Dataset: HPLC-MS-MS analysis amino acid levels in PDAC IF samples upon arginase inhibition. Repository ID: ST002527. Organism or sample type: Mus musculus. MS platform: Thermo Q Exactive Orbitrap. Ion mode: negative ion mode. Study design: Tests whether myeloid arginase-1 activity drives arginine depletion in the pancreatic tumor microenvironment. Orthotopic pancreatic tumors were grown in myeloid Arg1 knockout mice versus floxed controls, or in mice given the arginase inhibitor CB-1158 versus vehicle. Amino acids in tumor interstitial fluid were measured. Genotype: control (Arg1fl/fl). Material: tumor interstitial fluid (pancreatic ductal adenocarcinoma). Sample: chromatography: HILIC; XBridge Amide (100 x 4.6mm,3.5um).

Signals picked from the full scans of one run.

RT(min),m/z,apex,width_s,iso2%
6.60,85.0299,6.7e5,7,-
6.60,71.0503,3.6e5,9,-
6.60,172.9581,3.4e5,10,-
6.60,352.0677,3.3e5,9,-
6.60,174.0230,3.2e5,13,-
6.60,125.0244,3.1e5,9,-
6.60,208.9349,2.6e5,19,-
6.60,122.9758,2.2e5,14,-
6.60,134.0612,1.4e5,9,-
6.60,293.0544,1.3e5,9,-
6.60,143.0714,1.2e5,33,-
6.60,130.0332,1.2e5,10,-
6.60,257.1759,1.1e5,9,-
6.60,210.9316,1.1e5,20,-
6.60,159.0664,9.4e4,10,-
6.60,232.9246,9.2e4,9,-
6.60,196.9944,7.4e4,11,-
6.60,136.8632,6.3e4,27,-
6.60,225.0440,5.9e4,6,-
6.60,133.0370,4.9e4,6,-
6.60,252.9783,4.2e4,16,-
6.60,255.1604,4.0e4,14,-
6.60,208.9693,3.8e4,17,-
6.60,178.8432,3.2e4,10,-
6.60,281.0892,2.9e4,6,-
6.60,260.0540,2.8e4,6,-
6.60,161.0093,2.8e4,14,-
6.60,141.0557,2.7e4,81,-
6.60,180.0417,2.5e4,45,-
6.60,110.0360,2.1e4,9,-
6.60,140.9863,2.1e4,6,-
6.62,208.9754,2.1e5,17,-
6.62,188.0928,1.8e5,9,-
6.62,87.0065,1.7e5,6,-
6.62,192.0230,1.3e5,24,-
6.62,87.0119,1.2e5,9,-
6.62,172.0253,1.2e5,23,-
6.62,203.0927,1.2e5,9,-
6.62,169.0119,9.8e4,13,-
6.62,308.0989,8.9e4,17,-
6.62,370.0783,8.6e4,9,-
6.62,144.9674,7.5e4,10,-
6.62,184.9858,7.3e4,13,-
6.62,161.0819,6.4e4,13,-
6.62,232.9794,6.3e4,10,-
6.62,260.0406,6.2e4,9,-
6.62,160.9415,6.0e4,9,-
6.62,115.0764,5.8e4,9,-
6.62,173.0158,5.6e4,16,-
6.62,336.9710,5.3e4,24,-
6.62,210.9746,5.0e4,20,-
6.62,146.9855,4.8e4,24,-
6.62,167.0351,4.7e4,7,-
6.62,257.0415,4.5e4,27,-
6.62,154.9474,4.3e4,6,-
6.62,193.0717,4.1e4,21,-
6.62,232.0461,3.5e4,20,-
6.62,190.0179,3.3e4,7,-
6.62,320.9970,3.1e4,11,-
6.62,87.0038,2.4e4,6,-
6.64,133.0505,5.7e5,9,-
6.64,309.0828,4.6e5,11,-
6.64,264.0352,2.0e5,9,-
6.64,145.0871,8.3e4,17,-
6.64,249.0883,6.2e4,7,-
6.64,229.0025,6.0e4,19,-
6.64,209.0691,6.0e4,22,-
6.64,138.0935,5.9e4,77,-
6.64,188.0354,4.8e4,6,-
6.64,112.0040,3.7e4,24,-
6.64,89.0374,3.0e4,43,-
6.64,244.9977,2.9e4,10,-
6.64,127.0514,2.5e4,74,-
6.67,210.9725,6.7e4,22,-
6.67,288.0363,2.7e4,7,-
6.67,218.9990,2.5e4,34,-
6.69,278.0517,5.7e5,9,-
6.69,190.0544,5.1e5,10,-
6.69,124.9881,4.2e5,17,-
6.69,125.9001,4.0e5,26,-
6.69,177.0229,1.6e5,9,-
6.69,282.0457,9.1e4,7,-
6.69,199.0122,8.0e4,20,-
6.69,156.0303,7.5e4,30,-
6.69,171.8743,5.0e4,31,-
6.69,307.0670,4.9e4,7,-
6.69,325.0778,4.7e4,7,-
6.69,218.0306,4.7e4,14,-
6.69,153.0671,4.0e4,7,-
6.69,140.9832,3.2e4,26,-
6.69,155.0224,3.2e4,7,-
6.69,185.0568,3.1e4,7,-
6.72,236.0047,6.7e5,30,-
6.72,365.0366,4.5e5,12,-
6.72,114.9363,3.4e5,27,-
6.72,281.0513,3.1e5,17,-
6.72,200.0201,2.4e5,20,-
6.72,383.0471,2.2e5,10,-
6.72,226.9872,2.0e5,13,-
6.72,181.0508,1.8e5,12,-
